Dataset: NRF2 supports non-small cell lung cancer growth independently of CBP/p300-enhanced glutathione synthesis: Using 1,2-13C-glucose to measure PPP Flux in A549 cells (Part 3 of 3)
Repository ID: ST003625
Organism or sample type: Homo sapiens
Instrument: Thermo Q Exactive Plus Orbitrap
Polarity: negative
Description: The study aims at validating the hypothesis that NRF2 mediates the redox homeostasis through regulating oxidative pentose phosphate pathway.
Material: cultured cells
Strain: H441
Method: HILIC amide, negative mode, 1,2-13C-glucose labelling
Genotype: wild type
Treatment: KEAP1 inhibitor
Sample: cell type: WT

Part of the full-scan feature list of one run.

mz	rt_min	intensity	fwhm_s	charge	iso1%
123.901	9.71	5.5e5	18	-	-
115.002	9.73	5.3e5	2	-	-
82.953	9.74	4.3e6	3	-	-
116.927	9.74	2.5e6	4	-	-
91.030	9.74	9.8e5	13	-	-
116.927	9.78	2.4e6	2	-	-
61.987	9.79	3.5e6	5	-	-
82.953	9.82	4.5e6	3	-	-
193.026	9.82	2.9e5	252	-	-
116.927	9.82	2.5e6	2	-	-
115.039	9.82	7.0e5	5	-	-
147.029	9.83	2.6e5	276	-	-
82.953	9.84	4.3e6	2	-	-
141.019	9.85	3.0e5	2	-	-
61.987	9.85	3.5e6	6	-	-
116.927	9.85	2.5e6	11	-	-
84.950	9.86	1.7e6	34	-	-
82.953	9.89	4.6e6	4	-	-
112.984	9.90	3.5e5	4	-	-
119.034	9.92	5.8e5	29	-	-
82.953	9.93	4.5e6	2	-	-
61.987	9.94	3.6e6	8	-	-
84.950	9.94	1.5e6	7	-	-
119.016	9.97	9.2e5	5	-	-
61.017	9.97	5.2e6	2	-	-
179.037	9.99	4.5e5	39	-	-
82.953	10.00	4.2e6	2	-	-
141.019	10.04	3.0e5	1	-	-
61.017	10.04	4.9e6	2	-	-
82.953	10.06	4.4e6	5	-	-
116.927	10.06	2.3e6	3	-	-
84.950	10.06	1.6e6	3	-	-
119.016	10.06	9.9e5	5	-	-
61.987	10.09	3.4e6	4	-	-
116.927	10.10	2.5e6	10	-	-
123.901	10.11	5.6e5	87	-	-
82.953	10.12	4.3e6	2	-	-
61.987	10.14	3.4e6	4	-	-
119.034	10.14	5.8e5	13	-	-
82.953	10.15	4.2e6	1	-	-
91.030	10.16	9.3e5	17	-	-
115.039	10.16	6.8e5	14	-	-
133.013	10.17	4.9e6	8	-	-
119.016	10.17	9.4e5	18	-	-
115.003	10.18	4.8e5	40	-	-
61.017	10.20	5.1e6	1	-	-
61.017	10.21	5.1e6	2	-	-
115.039	10.24	6.8e5	16	-	-
111.019	10.27	4.1e5	77	-	-
82.953	10.27	4.5e6	2	-	-
61.987	10.28	3.5e6	5	-	-
61.987	10.29	3.4e6	3	-	-
133.013	10.30	4.6e6	8	-	-
116.927	10.33	2.3e6	10	-	-
84.950	10.34	1.6e6	31	-	-
61.987	10.35	3.4e6	2	-	-
82.953	10.37	4.4e6	2	-	-
61.987	10.38	3.2e6	2	-	-
82.953	10.39	4.4e6	2	-	-
82.953	10.42	4.5e6	1	-	-
133.013	10.42	4.8e6	6	-	-
91.030	10.43	9.2e5	16	-	-
116.927	10.45	2.2e6	5	-	-
82.953	10.45	4.5e6	2	-	-
61.987	10.45	3.3e6	3	-	-
82.953	10.47	4.4e6	2	-	-
141.019	10.47	2.6e5	2	-	-
61.987	10.50	3.1e6	1	-	-
116.927	10.51	2.1e6	3	-	-
112.984	10.51	4.1e5	68	-	-
61.987	10.51	3.1e6	2	-	-
119.034	10.51	5.9e5	18	-	-
61.987	10.54	3.2e6	2	-	-
119.016	10.55	9.7e5	10	-	-
133.013	10.56	4.3e6	3	-	-
116.927	10.56	2.1e6	66	-	-
82.953	10.58	4.4e6	3	-	-
133.013	10.58	4.2e6	13	-	-
114.055	10.58	6.5e5	121	-	-
61.987	10.61	3.2e6	6	-	-
91.030	10.63	8.8e5	10	-	-
91.030	10.66	8.5e5	2	-	-
135.020	10.66	4.5e5	10	-	-
61.017	10.66	5.0e6	1	-	-
82.953	10.66	4.5e6	5	-	-
115.039	10.67	6.9e5	7	-	-
82.953	10.70	4.3e6	3	-	-
82.953	10.73	4.4e6	1	-	-
179.037	10.73	4.5e5	13	-	-
115.003	10.73	3.9e5	4	-	-
119.016	10.74	9.3e5	19	-	-
82.953	10.75	4.5e6	5	-	-
61.017	10.77	4.9e6	2	-	-
61.017	10.82	5.1e6	1	-	-
133.013	10.82	4.0e6	3	-	-
91.030	10.83	8.3e5	3	-	-
82.953	10.84	4.4e6	4	-	-
61.987	10.84	3.1e6	4	-	-
133.013	10.86	4.0e6	6	-	-
115.039	10.86	6.9e5	14	-	-
61.017	10.88	5.2e6	6	-	-
61.987	10.88	2.9e6	1	-	-
179.037	10.88	4.5e5	13	-	-
91.030	10.89	9.0e5	28	-	-
61.987	10.91	2.9e6	2	-	-
119.016	10.91	8.9e5	2	-	-
135.020	10.91	4.2e5	2	-	-
88.039	10.92	6.9e5	2	-	-
82.953	10.93	4.5e6	8	-	-
61.987	10.95	3.0e6	2	-	-
119.016	10.95	8.3e5	2	1	5
82.953	10.95	4.0e6	2	-	-
115.039	11.01	6.8e5	3	-	-
133.013	11.01	3.7e6	5	-	-
84.950	11.01	1.7e6	28	-	-
119.016	11.01	9.6e5	5	-	-
61.987	11.01	3.1e6	4	-	-
61.017	11.04	4.7e6	1	-	-
115.039	11.04	6.4e5	3	1	10
133.013	11.05	4.0e6	11	-	-
135.020	11.05	4.2e5	7	-	-
119.016	11.08	9.4e5	5	-	-
82.953	11.08	4.4e6	4	-	-
61.987	11.09	3.2e6	4	-	-
88.039	11.10	6.7e5	18	-	-
115.003	11.10	4.4e5	24	-	-
89.023	11.10	2.2e6	18	-	-
135.020	11.14	3.7e5	5	-	-
61.987	11.14	3.1e6	4	-	-
61.017	11.15	5.1e6	4	-	-
115.039	11.15	7.0e5	17	-	-
82.953	11.16	4.6e6	4	-	-
119.016	11.16	8.9e5	8	1	7
135.020	11.18	3.7e5	3	-	-
115.003	11.19	4.0e5	3	-	-
61.987	11.21	3.0e6	3	-	-
133.013	11.21	3.3e6	2	-	-
82.953	11.22	4.5e6	2	-	-
61.017	11.22	5.1e6	3	-	-
61.987	11.24	3.0e6	2	-	-
135.020	11.24	3.7e5	6	-	-
82.953	11.24	4.5e6	1	-	-
115.003	11.24	4.1e5	35	-	-
61.017	11.26	5.0e6	1	-	-
133.013	11.27	3.5e6	6	-	-
61.017	11.27	5.1e6	2	-	-
82.953	11.27	4.5e6	3	-	-
119.016	11.27	8.3e5	2	-	-
179.037	11.27	4.4e5	20	-	-
119.034	11.31	6.2e5	43	-	-
61.987	11.31	3.0e6	5	-	-
84.950	11.31	1.7e6	28	-	-
135.020	11.31	3.5e5	2	-	-
61.017	11.35	5.1e6	1	-	-
133.013	11.35	3.4e6	12	-	-
119.016	11.35	8.5e5	6	-	-
61.987	11.36	2.9e6	3	-	-
61.017	11.37	5.1e6	3	-	-
82.953	11.38	4.4e6	5	-	-
135.020	11.38	3.5e5	1	-	-
179.037	11.39	3.9e5	7	-	-
61.017	11.43	5.0e6	4	-	-
61.987	11.45	3.0e6	8	-	-
82.953	11.46	4.5e6	5	-	-
119.016	11.46	9.8e5	7	-	-
115.039	11.48	7.1e5	8	-	-
82.953	11.50	4.2e6	1	-	-
119.034	11.50	6.4e5	7	-	-
115.039	11.50	6.7e5	9	-	-
135.020	11.51	3.4e5	7	-	-
61.017	11.53	5.0e6	1	-	-
82.953	11.53	4.4e6	2	-	-
119.016	11.54	8.3e5	2	-	-
61.017	11.54	5.0e6	2	-	-
91.030	11.55	8.6e5	14	-	-
61.017	11.56	5.1e6	1	-	-
133.013	11.57	3.1e6	7	-	-
82.953	11.57	4.5e6	3	-	-
84.950	11.58	1.6e6	6	-	-
61.017	11.58	5.1e6	2	-	-
61.017	11.60	5.1e6	2	-	-
135.020	11.60	3.5e5	2	-	-
135.020	11.62	3.0e5	3	-	-
61.017	11.62	5.0e6	2	-	-
135.020	11.66	3.4e5	2	-	-
91.030	11.67	8.5e5	45	-	-
133.013	11.68	3.1e6	3	-	-
119.016	11.71	8.9e5	12	-	-
61.987	11.72	3.0e6	6	-	-
133.013	11.72	3.0e6	3	-	-
82.953	11.73	4.5e6	4	-	-
135.020	11.75	3.0e5	3	-	-
119.016	11.76	8.6e5	10	1	5
133.013	11.77	2.8e6	3	-	-
61.987	11.78	3.0e6	9	-	-
135.020	11.78	3.1e5	2	-	-
82.953	11.80	4.4e6	1	-	-
84.950	11.80	1.7e6	16	-	-
133.013	11.80	2.9e6	1	-	-
61.017	11.82	5.1e6	1	-	-
82.953	11.82	4.6e6	5	-	-
133.013	11.82	2.9e6	2	-	-
115.039	11.82	7.1e5	10	-	-
119.034	11.83	6.5e5	42	-	-
123.901	11.83	5.5e5	31	-	-
135.020	11.84	3.6e5	4	-	-
61.987	11.89	3.0e6	1	-	-
135.020	11.92	3.0e5	4	-	-
61.987	11.92	3.0e6	4	-	-
133.013	11.93	2.8e6	10	-	-
116.927	11.93	1.7e6	34	-	-
141.019	11.93	2.7e5	1	-	-
135.020	11.95	2.9e5	2	1	17
119.016	11.97	8.6e5	3	-	-
135.020	11.98	2.8e5	2	-	-
82.953	12.00	4.7e6	4	-	-
119.016	12.01	9.1e5	3	-	-
115.039	12.01	7.0e5	6	-	-
61.987	12.02	3.0e6	5	-	-
133.013	12.02	2.6e6	1	-	-
84.950	12.02	1.7e6	9	-	-
61.987	12.07	3.0e6	11	-	-
135.020	12.07	2.7e5	2	-	-
82.953	12.07	4.6e6	3	-	-
119.016	12.08	8.9e5	8	-	-
82.953	12.09	4.6e6	1	-	-
133.013	12.09	2.8e6	4	-	-
135.020	12.09	3.0e5	4	-	-
133.013	12.10	2.7e6	1	-	-
61.017	12.14	4.8e6	2	-	-
133.013	12.15	2.6e6	3	-	-
119.016	12.17	8.7e5	3	1	7
61.017	12.18	5.1e6	2	-	-
82.953	12.18	4.5e6	2	-	-
61.017	12.19	5.0e6	1	-	-
115.039	12.20	6.9e5	9	-	-
133.013	12.23	2.6e6	2	-	-
61.987	12.26	2.9e6	2	-	-
82.953	12.28	4.7e6	5	-	-
84.950	12.28	1.7e6	9	-	-
129.055	12.29	6.0e5	18	-	-
115.039	12.29	6.6e5	3	-	-
82.953	12.31	4.7e6	3	-	-
123.901	12.32	6.3e5	28	-	-
61.987	12.32	3.0e6	6	-	-
135.020	12.32	2.7e5	3	-	-
133.013	12.33	2.7e6	7	-	-
91.030	12.33	8.3e5	5	-	-
115.039	12.34	7.0e5	5	-	-
82.953	12.36	4.7e6	1	-	-
61.017	12.39	5.1e6	1	-	-
82.953	12.39	4.8e6	3	-	-
135.020	12.41	2.9e5	3	-	-
123.901	12.43	6.3e5	7	-	-
84.950	12.44	1.8e6	6	-	-
179.037	12.44	4.4e5	58	-	-
61.987	12.45	3.0e6	1	-	-
123.901	12.46	6.9e5	3	-	-
125.899	12.46	2.6e5	5	-	-
133.013	12.46	2.7e6	11	-	-
84.950	12.46	1.8e6	2	-	-
119.016	12.48	9.2e5	6	-	-
61.987	12.49	3.2e6	3	-	-
179.037	12.49	4.3e5	3	-	-
82.953	12.50	4.8e6	1	-	-
119.016	12.50	9.3e5	2	-	-
82.953	12.52	5.0e6	4	-	-
61.987	12.52	3.0e6	1	-	-
84.950	12.52	1.8e6	2	-	-
84.950	12.54	1.7e6	3	-	-
115.039	12.54	7.6e5	11	-	-
61.987	12.55	3.1e6	2	-	-
119.016	12.55	8.8e5	2	-	-
135.020	12.55	2.7e5	3	1	17
61.987	12.58	3.1e6	2	-	-
115.039	12.58	7.8e5	2	-	-
119.016	12.61	9.2e5	4	-	-
84.950	12.62	1.9e6	3	-	-
61.987	12.62	3.2e6	1	-	-
82.953	12.63	4.9e6	2	-	-
133.013	12.63	2.7e6	1	-	-
84.950	12.63	1.9e6	1	-	-
119.034	12.64	8.2e5	31	-	-
115.039	12.64	8.2e5	5	-	-
123.901	12.64	7.3e5	4	-	-
125.899	12.64	3.0e5	4	-	-
119.016	12.64	9.2e5	7	-	-
133.013	12.65	2.7e6	3	-	-
135.020	12.67	2.7e5	3	-	-
61.987	12.69	3.1e6	2	-	-
135.020	12.69	2.8e5	2	1	14
123.901	12.70	6.8e5	2	-	-
61.987	12.71	3.2e6	2	-	-
91.030	12.71	9.9e5	21	-	-
123.901	12.73	7.6e5	2	-	-
115.039	12.73	8.2e5	6	-	-
84.950	12.74	1.9e6	8	-	-
133.013	12.74	2.6e6	7	-	-
115.039	12.78	8.6e5	2	-	-
119.016	12.79	9.6e5	6	-	-
123.901	12.79	7.8e5	3	-	-
84.950	12.81	2.0e6	2	-	-
119.034	12.81	8.5e5	5	-	-
123.901	12.81	8.8e5	2	-	-
142.019	12.84	7.5e5	217	-	-
116.971	12.84	3.3e5	20	-	-
141.019	12.84	4.1e5	1	-	-
61.987	12.86	3.7e6	8	-	-
91.030	12.86	1.1e6	14	-	-
265.148	12.86	2.7e5	4	-	-
297.153	12.86	3.5e5	4	-	-
311.169	12.87	1.1e6	3	1	16
325.184	12.88	1.5e6	3	1	22
339.200	12.90	9.2e5	3	1	19
61.987	12.90	3.8e6	2	-	-
346.260	12.90	4.5e5	4	1	21
473.283	12.90	3.6e5	3	-	-
84.950	12.92	2.2e6	8	-	-
116.933	12.96	1.2e6	6	-	-
60.019	12.97	2.9e5	1	-	-
84.950	12.98	2.1e6	1	-	-
